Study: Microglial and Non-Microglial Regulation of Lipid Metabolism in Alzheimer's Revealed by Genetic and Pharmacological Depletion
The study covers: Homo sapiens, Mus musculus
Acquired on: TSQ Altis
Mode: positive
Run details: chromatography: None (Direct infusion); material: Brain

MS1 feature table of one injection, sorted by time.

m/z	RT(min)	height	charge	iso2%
942.3	0.73	3.1e5	-	-
520.0	0.73	2.9e5	-	-
967.6	0.73	2.8e5	-	-
991.0	0.73	2.5e5	-	-
648.9	0.74	3.6e5	-	-
593.6	0.74	3.4e5	-	-
955.4	0.74	3.1e5	-	-
901.0	0.74	3.0e5	-	-
881.7	0.74	2.9e5	-	-
937.6	0.74	2.5e5	-	-
619.9	0.74	3.6e5	-	-
918.5	0.74	3.5e5	-	-
950.3	0.74	3.4e5	-	-
601.9	0.74	3.3e5	-	-
973.6	0.74	3.3e5	1	-
978.5	0.74	3.2e5	-	-
897.0	0.74	3.2e5	-	-
714.7	0.74	3.1e5	-	-
922.5	0.75	3.7e5	1	-
976.6	0.75	3.4e5	-	-
864.7	0.75	3.4e5	-	-
665.8	0.75	3.3e5	-	-
883.2	0.75	3.3e5	-	-
532.5	0.75	3.2e5	-	-
588.0	0.75	3.1e5	-	-
899.1	0.75	2.9e5	-	-
566.6	0.76	3.7e5	-	-
962.5	0.76	3.7e5	-	-
997.5	0.76	3.7e5	-	-
720.5	0.76	3.6e5	-	-
644.5	0.76	3.3e5	-	-
983.5	0.76	2.8e5	-	-
958.3	0.76	2.7e5	-	-
993.0	0.76	2.5e5	-	-
892.1	0.77	3.7e5	-	-
995.5	0.77	3.6e5	-	-
988.7	0.77	3.5e5	-	-
541.5	0.77	3.4e5	-	-
860.8	0.77	3.2e5	-	-
655.5	0.77	3.1e5	-	-
623.5	0.77	2.7e5	-	-
571.7	0.78	3.7e5	-	-
960.6	0.78	3.2e5	-	-
888.8	0.78	3.2e5	-	-
969.6	0.78	3.2e5	-	-
872.2	0.78	3.1e5	-	-
873.5	0.78	2.9e5	-	-
544.5	0.78	2.5e5	-	-
648.5	0.79	3.7e5	-	-
647.5	0.79	3.7e5	-	-
608.9	0.79	3.5e5	-	-
832.7	0.79	3.5e5	-	-
584.6	0.79	3.4e5	-	-
655.0	0.79	3.3e5	-	-
538.5	0.79	3.3e5	-	-
690.0	0.79	3.1e5	-	-
916.0	0.79	2.1e5	-	-
650.4	0.79	3.3e5	-	-
986.4	0.79	3.1e5	-	-
904.7	0.80	3.7e5	-	-
585.7	0.80	3.7e5	-	-
657.0	0.80	3.7e5	-	-
646.7	0.80	3.7e5	-	-
671.7	0.80	3.4e5	-	-
956.3	0.80	3.3e5	-	-
609.9	0.80	3.2e5	-	-
891.0	0.80	3.0e5	-	-
850.0	0.80	2.9e5	-	-
964.5	0.80	2.7e5	-	-
997.9	0.80	2.5e5	-	-
911.4	0.81	3.7e5	-	-
889.6	0.81	3.6e5	-	-
537.0	0.81	3.4e5	-	-
572.0	0.81	3.4e5	-	-
644.8	0.81	3.0e5	-	-
960.1	0.81	3.0e5	-	-
557.8	0.81	2.9e5	-	-
987.9	0.81	2.8e5	-	-
895.2	0.81	2.6e5	-	-
612.1	0.81	2.0e5	-	-
925.2	0.82	3.6e5	-	-
702.8	0.82	3.6e5	-	-
552.3	0.82	3.5e5	-	-
714.3	0.82	3.4e5	-	-
917.4	0.82	3.4e5	-	-
719.8	0.82	3.3e5	-	-
642.7	0.82	3.3e5	-	-
869.4	0.82	3.2e5	-	-
854.1	0.82	3.2e5	-	-
940.9	0.82	3.1e5	-	-
982.0	0.82	2.9e5	-	-
983.8	0.82	2.8e5	1	-
894.7	0.83	3.7e5	-	-
942.6	0.83	3.6e5	-	-
852.8	0.83	3.4e5	-	-
577.8	0.83	3.3e5	-	-
937.3	0.83	3.0e5	-	-
992.0	0.83	2.6e5	-	-
987.1	0.83	2.4e5	-	-
591.4	0.84	3.7e5	-	-
